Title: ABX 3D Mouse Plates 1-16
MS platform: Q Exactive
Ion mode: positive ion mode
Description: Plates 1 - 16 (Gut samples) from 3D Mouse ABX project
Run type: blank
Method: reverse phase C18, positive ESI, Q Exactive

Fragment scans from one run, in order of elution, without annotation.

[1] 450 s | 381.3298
m=129.0480 h=19.7, m=131.0274 h=3.6, m=145.0429 h=23.8, m=363.3209 h=5.9, m=381.3300 h=100.0

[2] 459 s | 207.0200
m=113.9639 h=3.4, m=115.9642 h=100.0, m=116.9720 h=5.6, m=133.9747 h=38.4, m=148.0870 h=2.1,
m=156.9909 h=2.8, m=165.1136 h=3.6, m=165.9911 h=4.5, m=184.0017 h=10.5

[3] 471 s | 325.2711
m=201.9144 h=2.8, m=233.8992 h=2.4, m=261.8950 h=11.3, m=325.2715 h=100.0

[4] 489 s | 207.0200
m=115.9642 h=100.0, m=116.9725 h=6.1, m=133.9748 h=36.7, m=156.9909 h=3.9, m=165.1138 h=2.1,
m=165.9911 h=6.2, m=184.0018 h=11.2

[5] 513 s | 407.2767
m=99.1377 h=1.1, m=160.2038 h=1.3, m=281.1715 h=15.8, m=295.1516 h=5.6, m=407.2772 h=100.0

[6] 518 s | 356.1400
m=57.9353 h=7.9, m=74.9380 h=5.1, m=91.0575 h=5.9, m=113.9641 h=4.8, m=115.9643 h=100.0,
m=131.0004 h=9.3, m=133.9749 h=44.2, m=153.1604 h=4.7, m=174.9909 h=5.6, m=177.0057 h=4.6,
m=192.9999 h=4.1, m=328.8209 h=6.8, m=333.8258 h=18.6

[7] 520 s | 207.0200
m=115.9642 h=100.0, m=116.9719 h=5.9, m=133.9747 h=39.8, m=156.9906 h=3.5, m=165.9911 h=5.8,
m=184.0018 h=12.0

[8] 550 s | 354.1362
m=57.0704 h=2.8, m=71.0857 h=3.6, m=90.9480 h=3.4, m=91.0575 h=4.6, m=103.0754 h=4.2,
m=113.9637 h=5.6, m=115.9647 h=2.8, m=116.9638 h=2.3, m=131.9743 h=3.1, m=154.9783 h=3.0,
m=156.9947 h=51.7, m=172.9896 h=3.1, m=175.0054 h=71.6, m=198.0213 h=5.7, m=217.9984 h=3.5,
m=218.9955 h=100.0, m=237.0057 h=19.2, m=242.0118 h=11.3, m=259.9962 h=3.2, m=330.8208 h=2.4,
m=331.1211 h=18.5

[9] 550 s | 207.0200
m=115.9641 h=100.0, m=116.9725 h=5.8, m=133.9747 h=36.6, m=156.9909 h=4.7, m=165.1136 h=2.9,
m=165.9910 h=6.7, m=184.0016 h=12.2

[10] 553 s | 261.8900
m=160.8757 h=80.0, m=238.8805 h=100.0

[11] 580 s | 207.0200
m=115.9643 h=100.0, m=116.9724 h=6.6, m=133.9749 h=34.4, m=156.9911 h=3.2, m=165.1144 h=2.5,
m=165.9911 h=5.7, m=184.0019 h=11.0

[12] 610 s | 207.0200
m=115.9642 h=100.0, m=116.9717 h=2.1, m=133.9748 h=36.0, m=148.0876 h=2.1, m=156.9909 h=2.1,
m=165.1145 h=2.4, m=165.9913 h=3.2, m=184.0023 h=14.6

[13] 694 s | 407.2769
m=77.9790 h=1.8, m=281.1715 h=15.4, m=378.1214 h=2.1, m=407.2770 h=100.0

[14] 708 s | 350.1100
m=227.0361 h=4.0, m=227.0947 h=2.0, m=228.0198 h=3.0, m=229.0147 h=4.6, m=268.0619 h=100.0,
m=269.0675 h=2.7, m=309.0880 h=26.1, m=340.9072 h=2.1

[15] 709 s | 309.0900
m=51.9987 h=2.1, m=79.9358 h=2.1, m=90.9768 h=9.1, m=95.1111 h=2.2, m=121.9664 h=2.9,
m=138.9925 h=2.1, m=186.9929 h=4.1, m=203.8721 h=2.2, m=205.2256 h=2.4, m=210.0100 h=4.1,
m=220.8853 h=3.1, m=227.0357 h=16.1, m=228.0204 h=9.7, m=229.0158 h=12.0, m=244.8742 h=2.5,
m=251.0356 h=3.0, m=257.8777 h=12.6, m=262.8812 h=14.3, m=268.0619 h=100.0, m=269.0655 h=2.5,
m=275.8906 h=3.8, m=309.0900 h=9.8
